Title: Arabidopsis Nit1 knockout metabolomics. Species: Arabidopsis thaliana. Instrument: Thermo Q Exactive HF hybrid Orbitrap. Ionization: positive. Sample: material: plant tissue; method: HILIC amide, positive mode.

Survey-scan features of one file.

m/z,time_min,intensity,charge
270.1551,5.49,7.6e6,1
125.0711,5.49,1.7e6,-
414.1618,5.49,1.5e6,-
120.0657,5.49,1.5e6,-
115.0504,5.49,1.2e6,-
96.0809,5.49,2.4e6,-
182.0637,5.51,8.2e6,1
287.1241,5.51,7.7e6,1
344.1167,5.51,4.9e6,1
145.0497,5.51,1.5e6,-
176.0565,5.51,8.3e6,1
146.0636,5.51,5.1e6,-
453.1036,5.51,4.3e6,1
436.0768,5.51,2.0e6,1
104.1071,5.52,5.5e6,-
85.0285,5.52,1.1e6,-
70.0653,5.53,4.4e6,-
647.2718,5.53,2.5e6,1
412.1606,5.53,1.7e6,-
229.1073,5.53,1.3e6,-
100.0758,5.53,7.2e6,-
148.0792,5.53,4.4e6,-
532.2185,5.53,4.0e6,1
320.1345,5.53,2.3e6,-
310.1324,5.53,1.5e6,-
395.1313,5.53,9.5e5,-
191.1432,5.55,2.4e6,-
90.5343,5.55,1.4e6,-
544.2762,5.55,1.2e6,-
74.0714,5.56,2.7e6,-
319.1139,5.56,2.0e6,-
307.1226,5.56,1.2e6,-
127.1231,5.56,4.2e6,-
87.0744,5.56,3.1e6,-
84.0810,5.56,1.3e6,-
301.1586,5.57,3.8e6,1
283.2384,5.57,1.6e6,-
534.4157,5.57,1.2e6,-
88.3029,5.57,1.2e6,-
245.1499,5.57,1.1e6,-
322.1686,5.58,5.2e6,1
87.0748,5.59,3.0e6,-
87.8490,5.59,3.8e6,-
88.3037,5.59,3.6e6,-
178.0501,5.59,1.3e6,-
571.1270,5.60,9.2e5,-
112.0871,5.61,7.7e6,1
374.0765,5.62,2.9e6,-
185.1651,5.62,2.8e6,-
320.1344,5.62,2.1e6,1
538.1328,5.62,1.6e6,1
146.9805,5.62,1.1e6,-
69.2900,5.62,1.0e6,-
158.0814,5.63,4.5e6,-
129.1024,5.63,2.8e6,-
212.0234,5.63,1.8e6,-
145.0497,5.63,1.4e6,-
396.0585,5.63,1.3e6,-
412.0325,5.63,1.2e6,-
341.0872,5.63,1.2e6,-
147.0766,5.63,1.1e6,-
92.0370,5.63,1.0e6,-
303.0845,5.64,3.0e6,1
287.1105,5.64,2.7e6,-
368.1920,5.64,2.3e6,1
363.0692,5.64,2.3e6,-
118.0864,5.64,1.9e6,-
229.1074,5.64,1.7e6,-
298.1150,5.64,1.6e6,-
385.1248,5.64,9.2e5,-
179.0739,5.64,1.9e6,-
161.0633,5.64,1.5e6,-
111.0919,5.64,9.4e5,-
156.1134,5.65,5.0e6,1
466.2935,5.65,4.8e6,1
444.2446,5.65,2.2e6,1
386.1449,5.65,1.7e6,1
345.1298,5.65,1.4e6,-
556.2401,5.65,1.2e6,1
386.1199,5.65,1.1e6,-
452.1303,5.66,2.7e6,1
219.1530,5.66,2.4e6,1
268.1040,5.66,1.5e6,-
430.1571,5.66,1.3e6,1
534.2343,5.67,1.2e6,1
584.2334,5.67,1.1e6,1
338.1238,5.67,9.7e5,-
187.1556,5.67,2.5e6,-
611.2199,5.67,1.6e6,1
199.1194,5.67,9.4e5,-
61.0399,5.67,9.2e5,-
134.1177,5.68,1.2e6,-
111.0557,5.68,1.0e6,-
113.0476,5.69,4.8e6,1
224.0912,5.69,3.5e6,-
95.0241,5.69,2.0e6,-
94.0401,5.69,9.7e5,-
614.2450,5.70,1.3e6,-
490.2288,5.70,1.1e6,-
457.2074,5.70,4.6e6,1
568.2509,5.70,2.8e6,1
191.1432,5.70,1.7e6,1
74.0601,5.70,1.7e6,-
439.1968,5.70,1.2e6,1
306.0759,5.70,9.8e5,-
120.1021,5.71,1.5e6,-
163.0397,5.71,1.1e6,-
113.0234,5.72,4.1e6,-
208.0641,5.72,2.6e6,-
237.1124,5.72,1.4e6,1
474.2341,5.72,1.2e6,-
127.0867,5.72,1.1e6,-
209.1540,5.72,9.3e5,-
232.1196,5.73,1.0e6,-
74.0602,5.73,5.8e6,1
616.0863,5.74,6.2e6,1
114.0374,5.74,4.4e6,1
163.0402,5.74,3.6e6,-
422.0613,5.74,2.7e6,1
82.0652,5.74,2.4e6,1
294.1009,5.74,2.2e6,1
130.0687,5.74,1.6e6,-
309.0831,5.74,1.3e6,-
87.0264,5.74,1.3e6,-
81.0216,5.74,1.2e6,-
504.1573,5.74,1.2e6,1
212.0591,5.74,1.1e6,-
85.5242,5.74,1.1e6,-
422.1662,5.75,1.8e6,1
147.0766,5.75,1.5e6,-
178.0358,5.75,9.4e5,-
314.1814,5.76,9.9e5,-
113.0711,5.77,5.8e6,1
119.0163,5.77,2.9e6,1
272.1132,5.77,2.3e6,1
102.1279,5.77,2.0e6,-
155.1180,5.78,1.9e6,1
479.1192,5.78,1.7e6,1
595.1665,5.78,1.4e6,1
317.0660,5.78,1.3e6,1
158.0814,5.79,6.8e6,-
118.0653,5.79,1.9e6,-
463.1240,5.79,1.8e6,1
170.1177,5.79,1.6e6,-
188.1283,5.79,9.3e5,-
575.5041,5.79,4.7e6,1
852.5598,5.79,2.1e6,1
835.5336,5.79,1.2e6,1
305.0871,5.80,6.5e6,1
573.4885,5.80,5.0e6,1
631.2769,5.80,2.2e6,1
850.5449,5.80,2.2e6,1
298.1500,5.80,1.7e6,1
235.1192,5.80,1.4e6,1
833.5182,5.80,1.2e6,1
143.0341,5.81,3.1e6,1
343.0886,5.81,2.5e6,1
112.0395,5.81,1.2e6,-
156.1133,5.82,5.0e6,-
146.0636,5.83,3.7e6,-
530.2027,5.83,1.8e6,1
490.2290,5.83,1.8e6,1
102.1279,5.83,2.0e6,-
409.1110,5.83,2.0e6,1
263.1792,5.83,1.2e6,1
500.1767,5.83,9.6e5,-
180.0868,5.83,9.0e5,-
425.0850,5.84,1.8e6,1
161.0922,5.85,7.9e6,1
152.0741,5.85,3.6e6,1
144.0657,5.85,2.6e6,1
455.1891,5.85,1.8e6,1
156.1133,5.87,4.9e6,1
382.1899,5.88,3.4e6,1
220.1369,5.88,2.6e6,1
501.1876,5.88,2.2e6,1
457.2075,5.88,1.2e6,-
471.1771,5.88,1.0e6,1
358.1500,5.89,4.9e6,1
277.1286,5.89,2.5e6,1
134.0636,5.89,1.6e6,-
204.0693,5.89,1.5e6,-
339.1080,5.89,1.2e6,1
254.1250,5.89,1.1e6,-
172.0970,5.89,3.5e6,1
146.0636,5.89,3.4e6,-
314.0922,5.89,3.0e6,1
130.0501,5.89,2.0e6,-
144.9823,5.89,2.0e6,-
633.2929,5.89,1.1e6,1
374.1451,5.90,1.8e6,1
158.0814,5.91,6.9e6,1
327.1477,5.91,2.6e6,1
165.0946,5.92,6.1e6,1
287.0553,5.92,3.9e6,1
552.2082,5.92,3.0e6,1
66.1280,5.92,2.8e6,-
84.0445,5.92,1.4e6,-
66.1291,5.92,1.3e6,-
148.0606,5.92,1.2e6,-
